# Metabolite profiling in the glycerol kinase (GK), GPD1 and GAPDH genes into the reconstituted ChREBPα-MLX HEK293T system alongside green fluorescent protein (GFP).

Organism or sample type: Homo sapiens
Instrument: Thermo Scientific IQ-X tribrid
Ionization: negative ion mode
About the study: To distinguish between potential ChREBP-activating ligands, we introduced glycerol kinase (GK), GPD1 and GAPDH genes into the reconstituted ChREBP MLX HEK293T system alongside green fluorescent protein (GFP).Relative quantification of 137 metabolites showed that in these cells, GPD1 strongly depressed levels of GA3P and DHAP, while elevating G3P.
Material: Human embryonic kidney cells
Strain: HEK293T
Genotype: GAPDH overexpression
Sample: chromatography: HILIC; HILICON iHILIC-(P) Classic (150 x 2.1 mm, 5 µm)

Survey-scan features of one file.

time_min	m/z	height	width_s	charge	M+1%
9.07	102.056	7.0e4	85	-	-
9.07	200.986	6.2e4	8	-	-
9.07	114.902	5.9e4	84	-	-
9.07	126.031	5.2e4	118	-	-
9.07	111.020	4.7e4	45	-	-
9.07	426.064	4.0e4	6	1	14
9.07	700.980	3.8e4	8	1	17
9.07	82.030	3.8e4	56	-	-
9.07	587.029	3.5e4	8	1	9
9.07	129.056	3.0e4	367	-	-
9.07	88.004	2.8e4	58	-	-
9.07	591.044	2.6e4	8	-	-
9.07	669.021	2.3e4	6	-	-
9.07	141.261	2.3e4	6	-	-
9.07	116.900	1.8e4	24	-	-
9.07	141.265	1.6e4	8	-	-
9.07	685.005	1.6e4	8	-	-
9.07	115.076	1.3e4	28	-	-
9.07	643.024	1.3e4	6	-	-
9.10	248.973	1.6e5	14	-	-
9.10	265.148	1.3e5	9	1	12
9.10	196.895	7.9e4	9	-	-
9.10	96.960	5.0e4	13	-	-
9.10	502.951	4.3e4	8	1	25
9.10	441.191	3.6e4	6	1	22
9.10	123.902	3.5e4	22	-	-
9.10	116.928	3.2e4	21	-	-
9.10	250.972	2.9e4	8	-	-
9.10	274.961	2.8e4	6	-	-
9.10	158.009	2.6e4	16	-	-
9.10	401.015	1.6e4	9	-	-
9.10	314.055	1.5e4	6	-	-
9.10	125.900	1.4e4	9	-	-
9.10	136.892	1.3e4	19	-	-
9.10	105.997	1.3e4	81	-	-
9.13	209.030	7.9e4	9	-	-
9.13	316.026	6.1e4	10	-	-
9.13	134.895	3.8e4	16	-	-
9.13	150.971	2.9e4	8	-	-
9.15	149.009	1.7e5	10	1	5
